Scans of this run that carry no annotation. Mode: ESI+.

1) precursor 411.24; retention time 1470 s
149.0231  0.07, 189.0167  0.10, 199.1691  0.11, 227.2004  0.15, 228.2037  0.16, 251.0224  0.11, 269.0332  0.13, 293.1772  0.08, 301.1408  0.40, 311.1892  0.18, 313.2031  0.09, 319.1938  0.10, 321.2091  0.47, 322.2127  0.09, 323.2223  0.10, 337.2043  0.08, 339.2202  1.00, 340.2234  0.22, 341.2354  0.43, 359.2465  0.10, 394.3013  0.09, 409.1820  0.72

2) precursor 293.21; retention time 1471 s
84.9603  0.14, 125.9986  0.14, 130.9792  0.13, 133.0172  0.12, 133.9662  0.19, 148.9897  0.17, 151.9766  0.47, 165.0070  0.22, 175.0055  0.14, 177.0433  0.19, 177.9922  1.00, 179.9714  0.34, 191.0224  0.13, 193.0159  0.20, 203.0225  0.25, 204.9331  0.15, 205.9862  0.42, 219.0901  0.12, 221.0328  0.16, 231.0539  0.16, 276.9542  0.23, 293.2092  0.21

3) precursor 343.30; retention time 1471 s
98.9846  0.13, 114.0917  0.04, 133.0860  0.14, 174.9919  0.08, 177.1124  0.03, 226.2164  0.06, 231.0543  0.02, 240.2320  1.00, 241.2352  0.18, 275.1526  0.02, 285.1734  0.10, 299.1889  0.11, 300.1484  0.03, 303.1837  0.08, 313.2048  0.08, 317.1995  0.07, 327.2244  0.03, 331.2152  0.04, 341.2349  0.04, 341.2670  0.04, 341.3595  0.04

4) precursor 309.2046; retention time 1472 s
56.9655  0.04, 57.0708  0.07, 59.0500  0.03, 71.0862  0.08, 84.9602  0.04, 100.9913  0.08, 128.9859  0.04, 146.9965  0.11, 149.0234  1.00, 149.0596  0.06, 150.0268  0.12, 165.0070  0.11, 173.0119  0.04, 177.0550  0.06, 183.0184  0.03, 191.0228  0.11, 197.0787  0.02, 209.0326  0.04, 237.0287  0.02, 250.1782  0.03, 293.1793  0.03, 309.2030  0.14

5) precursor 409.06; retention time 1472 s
133.0860  0.02, 139.0503  0.04, 149.0233  0.07, 199.1693  0.10, 227.2005  1.00, 228.2039  0.17, 245.0697  0.05, 250.1773  0.05, 251.0222  0.08, 253.1409  0.02, 263.0798  0.02, 269.0331  0.12, 311.1884  0.02, 313.2041  0.03, 319.1931  0.08, 321.2094  0.21, 337.2048  0.06, 339.2203  0.44, 357.2307  0.02, 365.0061  0.02, 389.2443  0.03, 407.2274  0.05

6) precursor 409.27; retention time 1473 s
133.0863  0.02, 139.0504  0.03, 149.0234  0.09, 199.1692  0.10, 227.2006  1.00, 228.2040  0.18, 229.2066  0.02, 245.0690  0.03, 250.1779  0.05, 251.0223  0.08, 253.1406  0.02, 263.0795  0.02, 269.0331  0.12, 309.2035  0.03, 311.1905  0.02, 313.2038  0.03, 319.1943  0.08, 321.2097  0.25, 337.2046  0.05, 339.2204  0.45, 389.2418  0.03, 407.2268  0.06

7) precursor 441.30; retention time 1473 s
133.0862  0.49, 135.0030  0.21, 157.0836  0.40, 177.1121  0.14, 203.0223  0.17, 213.1463  0.14, 228.2043  0.16, 231.0533  0.16, 253.1412  0.19, 293.1786  0.37, 309.2034  0.72, 311.1888  0.82, 313.2044  0.28, 315.1568  0.15, 321.2093  0.25, 329.1718  0.55, 331.2149  0.14, 339.2203  0.41, 341.2356  0.63, 353.2002  0.15, 394.3003  0.32, 441.3009  1.00

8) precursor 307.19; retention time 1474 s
100.9913  0.04, 128.9858  0.02, 146.9965  0.06, 149.0233  1.00, 150.0266  0.11, 157.0857  0.03, 158.0891  0.03, 165.0070  0.06, 173.0122  0.06, 177.0546  0.18, 191.0226  0.18, 197.0784  0.04, 209.0332  0.05, 219.0173  0.03, 237.0280  0.08, 305.1568  0.06, 305.2899  0.02

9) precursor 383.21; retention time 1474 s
124.9998  0.04, 231.0538  0.06, 253.1405  0.05, 292.9860  0.08, 293.1782  0.36, 294.1813  0.07, 295.1921  0.16, 311.1889  0.76, 312.1918  0.15, 313.1082  0.04, 313.2044  1.00, 321.2093  0.17, 329.1999  0.06, 331.2149  0.43, 339.2203  0.31, 340.2227  0.05, 341.2350  0.13, 346.9957  0.06, 359.2462  0.04, 365.0063  0.08, 366.3731  0.09, 381.2598  0.18

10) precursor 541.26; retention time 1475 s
199.1692  0.13, 227.2004  1.00, 228.2037  0.18, 253.1407  0.21, 254.1441  0.04, 309.2031  0.21, 310.2068  0.04, 383.0860  0.03, 461.2873  0.17, 462.2906  0.05, 463.2902  0.02, 541.2539  0.66

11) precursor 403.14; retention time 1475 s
231.0538  0.05, 245.0695  0.10, 263.0800  0.06, 283.2628  0.45, 284.2662  0.09, 285.1729  0.05, 295.1933  0.13, 299.1891  0.08, 311.1897  0.05, 313.2046  0.70, 314.2078  0.15, 317.1991  0.05, 331.1331  0.05, 331.2151  0.25, 332.2186  0.05, 341.2369  0.08, 373.0914  0.42, 374.0947  0.09, 388.1148  0.21, 389.1177  0.05, 401.2875  1.00, 403.1383  0.54

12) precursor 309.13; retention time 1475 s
100.9914  0.04, 128.9861  0.03, 146.9962  0.07, 149.0233  1.00, 149.0591  0.06, 150.0266  0.12, 165.0069  0.07, 173.0122  0.05, 177.0546  0.15, 178.0577  0.02, 191.0224  0.16, 197.0784  0.06, 209.0329  0.04, 219.0171  0.02, 221.0330  0.02, 237.0277  0.07, 239.0435  0.03, 250.1777  0.05, 293.1778  0.03, 309.1307  0.35

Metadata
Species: Theonella swinhoei
Instrument: Q Exactive
Preparation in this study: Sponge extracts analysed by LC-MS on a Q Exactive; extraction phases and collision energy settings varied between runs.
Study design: Extracts of Theonella swinhoei (white chemotype) sponges from Israel and Japan were analysed by LC-MS to study production of theonellamide peptides. Runs cover whole sponge, separated cell fractions and different extraction or acquisition settings.
Title: Theonella swinhoei (white chemotype)
